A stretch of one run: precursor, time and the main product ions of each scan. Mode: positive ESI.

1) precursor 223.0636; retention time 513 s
56.9654:168 73.0471:81 91.0576:88 100.9910:79 131.0016:431 149.0122:999 167.0226:266 172.0277:91 209.0110:57 223.0658:84

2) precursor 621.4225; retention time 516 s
74.0970:999 147.1855:77 153.1911:22 183.1623:500 185.1593:143 222.8309:40

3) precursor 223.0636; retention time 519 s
56.9655:187 73.0472:51 98.9757:72 100.9915:62 131.0016:418 149.0121:999 167.0231:214 172.0280:71 209.0112:90 223.0672:53

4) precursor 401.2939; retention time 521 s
57.9205:22 74.0970:999 126.8264:22 147.1854:32 183.1622:141 216.7522:52 216.7782:111 303.3125:43 303.3462:39 397.0007:26

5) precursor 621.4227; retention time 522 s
68.9930:24 74.0970:999 147.1853:99 183.1623:496 185.1596:114 222.8327:31 252.1666:27 298.1027:23 408.6653:23 460.4247:22

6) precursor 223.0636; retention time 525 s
56.9654:150 73.0474:47 112.9913:59 131.0015:371 149.0120:999 167.0222:248 172.0276:44 184.0659:40 209.0115:82 223.0654:69

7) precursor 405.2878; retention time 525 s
74.0969:999 88.9258:55 185.1608:65 218.1313:115 218.1559:111 303.3209:74

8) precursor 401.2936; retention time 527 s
57.0704:21 74.0969:999 183.1614:108 216.7509:33 216.7769:112 303.3242:34 309.8388:20

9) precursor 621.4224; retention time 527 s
74.0970:999 147.1855:93 183.1622:583 185.1590:144 222.8421:44

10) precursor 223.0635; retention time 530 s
56.9655:238 73.0473:48 98.9752:53 100.9911:58 112.9912:74 131.0014:390 149.0121:999 167.0223:229 172.0279:75 209.0111:73

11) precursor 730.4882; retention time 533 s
74.0970:999 147.1857:134 178.1189:26 183.1621:907 185.1592:170 221.9792:47 292.2270:51 306.7474:27 349.9565:28 688.8701:29

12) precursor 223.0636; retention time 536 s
56.9654:191 91.0577:65 98.9758:59 100.9912:63 131.0016:437 149.0120:999 167.0227:294 207.0323:64 209.0109:112 223.0651:82

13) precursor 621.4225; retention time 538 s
74.0970:999 113.1447:22 147.1854:83 183.1622:427 185.1592:104 452.6701:24

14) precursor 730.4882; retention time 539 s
74.0970:999 115.1041:32 147.1856:184 183.1622:943 185.1592:163 223.0701:32 224.9010:28 292.2293:59 550.3478:28 553.1686:28

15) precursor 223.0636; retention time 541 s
56.9654:181 91.0576:59 98.9752:57 131.0015:394 149.0120:999 167.0224:247 172.0273:63 209.0123:69 216.8733:251 223.0660:87

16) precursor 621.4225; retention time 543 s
74.0970:999 133.8471:26 147.1851:107 183.1622:575 185.1590:127 218.1520:53 218.1765:50 472.2052:24 486.3189:24

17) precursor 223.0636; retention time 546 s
56.9655:200 73.0477:65 91.0578:43 112.9911:70 131.0016:357 149.0121:999 167.0224:270 207.0316:59 209.0121:64 223.0661:88

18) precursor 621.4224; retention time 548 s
74.0970:999 147.1850:99 183.1622:609 185.1593:105 216.7590:179 303.3120:37 303.3440:32

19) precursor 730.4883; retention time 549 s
74.0970:999 101.0571:27 147.1852:118 170.9945:24 183.1621:839 185.1592:192 292.2267:30 349.0577:25 409.8482:26

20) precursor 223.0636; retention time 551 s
56.9655:221 73.0473:102 84.0914:41 85.0652:45 112.9916:40 131.0015:448 149.0120:999 167.0226:225 209.0116:90 223.0668:60

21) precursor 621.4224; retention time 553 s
74.0970:999 147.1854:134 157.1517:21 183.1625:526 185.1594:82 191.8790:26 472.9360:25

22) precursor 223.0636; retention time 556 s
56.9654:175 73.0473:120 91.0577:80 100.9911:62 131.0014:391 149.0120:999 167.0219:302 207.0329:118 209.0114:117 223.0667:263

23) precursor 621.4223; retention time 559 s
74.0970:999 147.1859:95 183.1622:536 185.1594:117 216.7557:158 303.3363:47

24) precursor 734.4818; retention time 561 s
57.0410:51 74.0970:999 147.1860:102 183.1624:496 185.1592:508 224.2302:67 410.9924:60 532.9813:60

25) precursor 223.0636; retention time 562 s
56.9654:183 91.0578:77 100.9915:69 131.0013:421 149.0122:999 167.0218:220 171.0141:54 172.0280:64 209.0110:96 223.0653:69

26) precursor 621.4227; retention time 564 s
74.0970:999 98.9937:27 147.1856:127 183.1623:563 185.1595:139 224.2448:32 231.1191:23 234.0340:25 303.3194:26 518.5151:24

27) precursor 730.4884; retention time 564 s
74.0970:990 147.1858:146 183.1622:999 185.1592:213 219.1461:93 272.9499:29 292.2267:59 303.3024:30 303.3374:39 421.0533:28

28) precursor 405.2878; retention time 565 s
74.0969:999 77.1112:55 139.9617:53 149.0533:62 185.1595:107 303.3120:103 303.3460:111

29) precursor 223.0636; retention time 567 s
56.9655:247 73.0472:81 91.0577:80 100.9911:88 131.0013:425 149.0121:999 167.0220:248 172.0279:70 209.0103:107 223.0639:124

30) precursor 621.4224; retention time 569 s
74.0970:999 147.1851:72 178.8124:21 183.1623:500 185.1594:110 216.7701:92 303.3319:46 328.0954:21 459.2552:33

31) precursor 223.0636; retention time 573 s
56.9654:163 91.0576:91 112.9907:53 131.0017:391 149.0121:999 167.0223:229 172.0285:57 209.0124:112 219.1350:140 223.0654:58

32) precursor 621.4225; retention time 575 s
74.0970:999 147.1858:102 159.8480:28 163.1941:28 183.1623:562 185.1589:125 271.3022:24 282.9727:24 380.7824:25 459.2569:35

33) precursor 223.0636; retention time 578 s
56.9655:199 100.9916:66 112.9911:56 131.0016:451 149.0122:999 167.0229:218 171.0146:56 172.0280:81 209.0110:76 223.0658:83

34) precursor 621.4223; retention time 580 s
64.0253:21 74.0970:999 147.1854:78 183.1622:497 185.1588:131 224.2503:32 297.2937:22 401.6617:22 431.3902:22

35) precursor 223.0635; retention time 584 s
56.9654:206 73.0474:79 91.0578:70 131.0016:436 149.0121:999 167.0223:193 171.0134:57 172.0276:77 209.0111:90 223.0639:165

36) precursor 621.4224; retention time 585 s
74.0969:999 147.0071:22 147.1855:83 183.1620:488 185.1593:107 224.2469:28 257.7436:21 344.0307:23

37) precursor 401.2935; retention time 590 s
74.0970:999 147.1853:33 183.1622:115 216.8709:129 303.3287:36

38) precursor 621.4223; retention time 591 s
74.0970:999 76.0669:23 147.1859:103 182.8369:22 183.1622:525 185.1591:121 243.2854:22 303.3274:48 454.5253:24 536.4110:24

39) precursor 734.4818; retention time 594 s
74.0969:999 75.0999:58 85.0406:51 127.0721:57 147.1854:164 183.1619:529 185.1590:468 224.2291:88 362.8322:63

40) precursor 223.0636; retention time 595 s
56.9654:201 73.0472:93 91.0579:99 131.0015:469 149.0121:999 165.0993:46 167.0229:234 171.0132:77 172.0273:56 209.0121:58

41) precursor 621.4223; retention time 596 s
74.0970:999 147.1854:107 149.9762:24 183.1622:503 185.1595:93 224.2326:26 329.7878:23 393.1609:24 491.0724:22

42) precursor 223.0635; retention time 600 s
56.9654:190 73.0474:86 112.9916:72 131.0016:501 149.0121:999 167.0228:284 171.0141:91 172.0271:75 209.0111:77 223.0653:77

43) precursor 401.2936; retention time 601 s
74.0970:999 133.1142:22 147.1854:44 183.1623:104 216.8609:105 216.8872:47 283.7568:24 303.3151:29 303.3495:26

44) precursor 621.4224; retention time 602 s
62.8887:20 74.0969:999 94.9835:21 147.1851:102 183.1620:542 185.1589:146 220.0956:21 249.1841:21 303.3087:25 303.3420:50

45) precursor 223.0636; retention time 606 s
56.9655:214 73.0473:107 91.0577:89 100.9914:65 112.9909:67 131.0016:431 149.0121:999 167.0225:226 209.0115:85 223.0654:71

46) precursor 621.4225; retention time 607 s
74.0970:999 147.1856:113 183.1625:512 185.1596:116 216.8679:128 216.8945:45 280.2887:26 303.3255:67 372.2351:26 595.9126:28

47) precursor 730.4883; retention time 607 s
74.0970:999 147.1859:158 183.1624:995 185.1596:188 216.9683:30 223.0645:39 292.2271:54 294.2267:39 593.3724:34 597.3713:31

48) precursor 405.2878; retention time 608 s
57.0705:55 74.0970:999 127.8630:61 127.9963:62 175.0144:94 183.1618:65 218.1353:110 218.1597:138

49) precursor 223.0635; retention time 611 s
56.9654:193 73.0474:66 91.0574:72 112.9913:70 131.0014:449 149.0122:999 167.0230:207 172.0293:41 177.0847:45 209.0123:68

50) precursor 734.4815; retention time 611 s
74.0970:999 147.1858:74 183.1611:440 185.1587:401 224.2228:67

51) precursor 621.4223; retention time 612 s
74.0970:999 147.1854:85 183.1622:493 185.1594:119 216.7505:118 216.7758:28 303.3088:21 303.3441:36

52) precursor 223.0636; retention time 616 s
56.9655:175 73.0473:85 91.0575:83 112.9913:52 130.8630:47 131.0016:381 149.0122:999 167.0221:219 209.0123:61 223.0659:66

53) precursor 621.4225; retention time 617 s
74.0969:999 121.8912:25 147.1859:81 183.1621:522 185.1595:109 208.9236:23 214.1916:22 246.9818:20

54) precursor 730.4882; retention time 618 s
74.0970:999 99.9012:24 120.1171:24 147.1858:115 183.1621:886 185.1591:177 223.0661:42 403.2903:32

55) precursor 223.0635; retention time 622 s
56.9653:185 91.0579:53 100.9912:50 112.9909:73 131.0015:351 149.0120:999 167.0222:250 172.0275:89

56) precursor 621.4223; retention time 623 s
74.0970:999 147.1856:86 183.1622:495 185.1590:125

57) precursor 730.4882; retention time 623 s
74.0970:999 130.0363:26 147.1854:138 183.1622:844 185.1592:144 292.2271:62 303.3134:54 303.3470:27 401.2936:28 510.9812:26

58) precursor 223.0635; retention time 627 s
56.9654:190 91.0576:90 100.9908:63 119.0018:56 131.0016:441 149.0121:999 167.0221:236 172.0276:80 209.0113:84 223.0654:76

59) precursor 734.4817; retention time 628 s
74.0970:999 119.1132:66 147.1854:162 180.1073:56 183.1623:401 185.1591:495 303.3167:76 727.3437:73

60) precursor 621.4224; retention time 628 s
74.0970:999 147.1854:100 183.1622:594 185.1588:141

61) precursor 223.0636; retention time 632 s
56.9653:227 100.9911:85 112.9912:61 131.0016:446 149.0121:999 167.0230:212 172.0287:84 209.0122:77 214.8423:47 223.0665:64

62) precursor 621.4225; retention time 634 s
74.0970:999 76.0938:22 96.9487:21 147.1857:111 183.1622:497 185.1590:127 283.1623:22

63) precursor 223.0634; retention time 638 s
56.9655:192 73.0472:51 98.9755:78 129.1296:45 131.0014:420 149.0120:999 167.0226:236 207.0327:52 209.0116:94 223.0659:67

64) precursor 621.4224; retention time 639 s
74.0970:999 147.1853:112 183.1621:539 185.1592:146 303.3157:52 303.3501:28 420.3717:23 431.7832:26 454.0930:30

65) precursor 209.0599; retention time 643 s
117.0133:72 123.0234:489 133.0077:116 135.0231:999 149.0391:91 153.0331:340 161.0391:150 173.0387:242 203.9392:78 209.0601:584

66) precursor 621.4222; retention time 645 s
74.0970:999 147.1851:111 183.1623:551 185.1586:161 219.1309:93 372.9234:25 428.4342:22

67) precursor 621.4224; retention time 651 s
55.9844:27 74.0970:999 147.1855:104 183.1623:634 185.1588:155 219.1166:55 219.1400:59 237.8764:28 303.3378:34 589.2577:26

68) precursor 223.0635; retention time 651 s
56.9655:173 91.0577:141 98.9742:66 100.9909:71 131.0017:515 149.0120:999 167.0230:240 172.0285:76 172.1041:71 223.0649:125

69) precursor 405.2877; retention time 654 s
74.0970:999 147.1863:61 185.1600:130 303.3340:175

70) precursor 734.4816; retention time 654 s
74.0969:999 147.1859:138 183.1623:450 185.1597:423 248.0855:64 378.7074:65 676.3582:149

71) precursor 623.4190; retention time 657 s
50.0233:30 74.0970:999 93.9763:31 123.8511:34 147.1856:91 183.1623:388 185.1589:289 303.3230:71 342.7663:31 478.4441:41

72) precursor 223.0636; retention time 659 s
56.9655:184 73.0472:69 91.0575:121 100.9913:57 112.9918:57 131.0016:519 149.0120:999 167.0227:247 172.0282:74 223.0658:84

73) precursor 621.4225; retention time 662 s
74.0970:999 114.0423:22 135.0699:21 147.1853:91 183.1622:466 185.1583:126 303.3180:28 334.3618:23 377.2080:21 435.1889:21

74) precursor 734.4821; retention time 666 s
74.0970:999 103.1102:65 145.9836:57 147.1857:142 183.1623:571 185.1591:524 193.8151:60 239.0103:64 485.5590:71

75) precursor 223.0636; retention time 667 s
56.9654:143 57.0706:58 73.0475:92 91.0577:85 98.9755:79 112.9909:70 121.1008:62 131.0016:468 149.0120:999 167.0224:239

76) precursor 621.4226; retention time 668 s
57.0707:27 74.0970:999 84.0944:24 124.8374:23 147.1858:105 183.1623:609 185.1598:150 222.8313:35 434.7885:23 519.9135:35

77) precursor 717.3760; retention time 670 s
84.0445:26 84.0813:999 303.3119:40 303.3437:38 485.2327:77 515.2415:41 531.2349:178 538.8306:25 559.2327:74 591.2595:193

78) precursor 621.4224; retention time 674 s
74.0970:999 147.1856:93 183.1624:544 184.1668:37 185.1595:133 200.8486:23 286.2627:25 303.3369:40 437.8302:22

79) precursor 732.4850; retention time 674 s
74.0971:999 147.1857:120 183.1623:781 185.1594:304 194.9005:31 243.1594:33 294.2244:60 303.3117:106 567.8016:36 640.1390:32

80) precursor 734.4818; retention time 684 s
74.0970:999 147.1857:124 183.1623:574 185.1589:503 217.0615:169 217.0870:148 303.3027:56 303.3368:79 352.7238:52 559.8328:64

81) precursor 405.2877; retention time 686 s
50.0993:52 64.7734:52 74.0969:999 185.1601:70 209.2836:56 219.5712:126 219.5961:114

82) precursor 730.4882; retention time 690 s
74.0970:999 109.8940:31 147.1859:180 183.1623:930 184.0363:29 184.1655:30 185.1597:199 292.2269:48 321.9738:35 487.4601:31

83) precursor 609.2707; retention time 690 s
221.0003:46 477.2288:93 550.2552:182 596.8139:45 609.2712:999

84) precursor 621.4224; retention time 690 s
74.0970:999 97.8650:24 130.9169:22 147.1856:85 183.1622:610 185.1589:129 218.0123:59 218.0374:56 530.6029:23 531.1546:23

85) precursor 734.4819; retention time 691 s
74.0970:999 115.0857:68 147.1858:96 183.1626:423 185.1587:345 218.9567:185 239.1533:65 273.9330:70 525.3769:66 655.4102:85

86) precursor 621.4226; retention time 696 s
74.0970:999 147.1857:93 183.1623:476 185.1591:120 204.2239:20 218.0145:114 302.8688:23 303.3213:25 313.0648:22 415.2358:23

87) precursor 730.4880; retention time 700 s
57.0709:28 74.0970:999 95.0185:25 123.1160:26 147.1856:99 183.1622:934 185.1586:206 292.2297:54 303.3367:65 401.2951:35

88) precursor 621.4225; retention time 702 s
74.0970:999 147.1851:106 150.1837:23 183.1621:541 185.1590:114 218.0319:107 247.8591:21 303.3278:22 368.6639:22 419.6730:23

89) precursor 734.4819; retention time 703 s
74.0969:999 75.1002:57 147.1856:114 183.1624:548 185.1595:535 224.2629:55 268.2773:48 351.2249:46 390.3288:46 604.6545:49

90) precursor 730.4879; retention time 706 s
74.0970:999 147.1852:150 183.1622:912 185.1591:174 197.0739:25 219.9039:48 219.9255:48 292.2281:39 303.3277:29 403.2897:36

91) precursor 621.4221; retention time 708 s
74.0970:999 147.1853:72 183.1621:450 185.1593:127 218.0277:95 303.3289:31

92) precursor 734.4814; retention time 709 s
74.0970:999 147.1855:187 182.9693:69 183.1620:377 185.1587:499 224.2651:121 228.2286:62

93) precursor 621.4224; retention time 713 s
74.0970:999 147.1853:102 183.1623:547 185.1592:115 303.3415:55

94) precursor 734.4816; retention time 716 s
53.9342:49 74.0970:999 147.1853:123 183.1620:527 185.1591:433 224.2508:72 294.2231:83 541.3394:57

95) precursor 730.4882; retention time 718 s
74.0970:999 147.1856:153 183.1621:823 185.1592:149 216.8399:101 216.8654:38 292.2265:32 294.2252:30 303.3234:51 350.0526:21

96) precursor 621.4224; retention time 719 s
74.0970:999 147.1856:74 183.1621:484 185.1589:120 303.3380:30

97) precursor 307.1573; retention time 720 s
197.0112:301 198.9909:199 213.0064:386 214.9855:530 225.0427:172 229.0015:999 239.0587:147 241.0377:115 247.0119:205 257.0326:222

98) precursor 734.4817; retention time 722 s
51.9781:57 74.0970:999 110.0060:55 147.1858:165 167.2060:58 183.1624:526 185.1595:623 192.1228:56 219.9563:238 489.7233:64

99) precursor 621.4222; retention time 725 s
74.0970:999 147.1853:76 183.1623:514 185.1591:122 503.3376:25

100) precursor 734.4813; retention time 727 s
74.0970:999 89.8904:54 147.1858:113 180.9887:51 183.1621:512 185.1592:470 294.2257:55 303.3195:109 533.9402:48 719.5131:53

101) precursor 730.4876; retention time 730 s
74.0970:999 147.1853:104 183.1622:866 185.1591:179 218.2041:77 292.2265:33 303.3346:24

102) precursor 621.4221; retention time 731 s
57.0705:20 74.0969:999 147.1853:127 183.1622:583 185.1591:129 463.8375:22

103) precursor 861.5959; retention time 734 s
125.1075:994 377.3155:267 395.3264:200 435.3574:154 531.3189:209 643.2071:53 689.5804:999 707.5891:526 734.4041:51 861.5963:331

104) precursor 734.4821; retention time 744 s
74.0970:999 75.1001:54 114.8844:59 147.1853:142 183.1623:563 185.1596:531 224.2749:72 294.2234:67

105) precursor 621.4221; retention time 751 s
59.0781:26 74.0970:999 147.1861:93 183.1621:465 185.1590:144 223.0992:41 579.0133:29

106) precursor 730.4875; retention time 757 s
74.0970:930 75.9909:33 147.1855:173 183.1622:999 185.1586:209 216.7783:284 294.2245:51 303.3129:64 316.1089:36 359.1479:33

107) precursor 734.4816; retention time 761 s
74.0970:999 147.1859:130 156.8689:56 163.9151:49 183.1622:568 185.1590:511 224.2667:113 245.2746:53 430.8787:67

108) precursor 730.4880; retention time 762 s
74.0970:939 147.1858:168 183.1623:999 185.1593:180 216.7890:151 283.2276:36 294.2253:37 303.3360:41 401.2969:33 403.2946:47

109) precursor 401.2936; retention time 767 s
74.0970:999 147.1855:58 183.1620:110 218.0266:102 303.3258:23

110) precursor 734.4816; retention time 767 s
74.0970:999 147.1853:156 183.1622:582 185.1593:498 224.2694:67 548.3179:65 575.2045:53

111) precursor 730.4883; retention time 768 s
74.0970:999 147.1858:130 183.1621:870 185.1590:184 218.1727:101 292.2257:50 294.2249:29 303.3188:23 533.4102:24

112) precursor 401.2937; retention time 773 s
57.0707:50 74.0970:999 88.0621:29 97.9428:28 141.8366:28 183.1623:116 303.3188:41

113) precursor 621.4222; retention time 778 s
57.0705:30 74.0969:999 75.1003:22 147.1860:87 183.1622:412 185.1586:114 216.9760:98 217.0017:32 303.3266:25

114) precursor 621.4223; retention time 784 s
57.0702:31 65.8990:31 74.0970:999 134.9771:31 147.1850:98 183.1621:549 185.1600:130 224.2795:32 561.2424:63 562.2449:30

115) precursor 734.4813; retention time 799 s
74.0970:999 147.1854:156 183.1626:473 185.1593:588 216.8372:374 303.3295:117

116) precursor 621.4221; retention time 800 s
74.0970:999 147.1853:99 183.1621:507 185.1595:107

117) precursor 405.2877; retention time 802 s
64.0306:62 74.0970:999 117.8625:61 119.1306:64 180.2212:69 185.1607:66 303.3022:123 303.3423:144

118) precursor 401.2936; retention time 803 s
57.0706:23 74.0970:999 147.1857:36 176.8277:23 183.1617:116 217.0403:129 303.3240:32

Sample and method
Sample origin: Synechococcus elongatus
Acquired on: Q Exactive HF
Preparation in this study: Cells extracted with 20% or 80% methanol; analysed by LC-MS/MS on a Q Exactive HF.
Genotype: wild type
Strain: PCC 7942
Extract: 80% methanol
Dataset: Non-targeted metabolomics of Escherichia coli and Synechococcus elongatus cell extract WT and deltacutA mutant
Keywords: CutA, PII-like
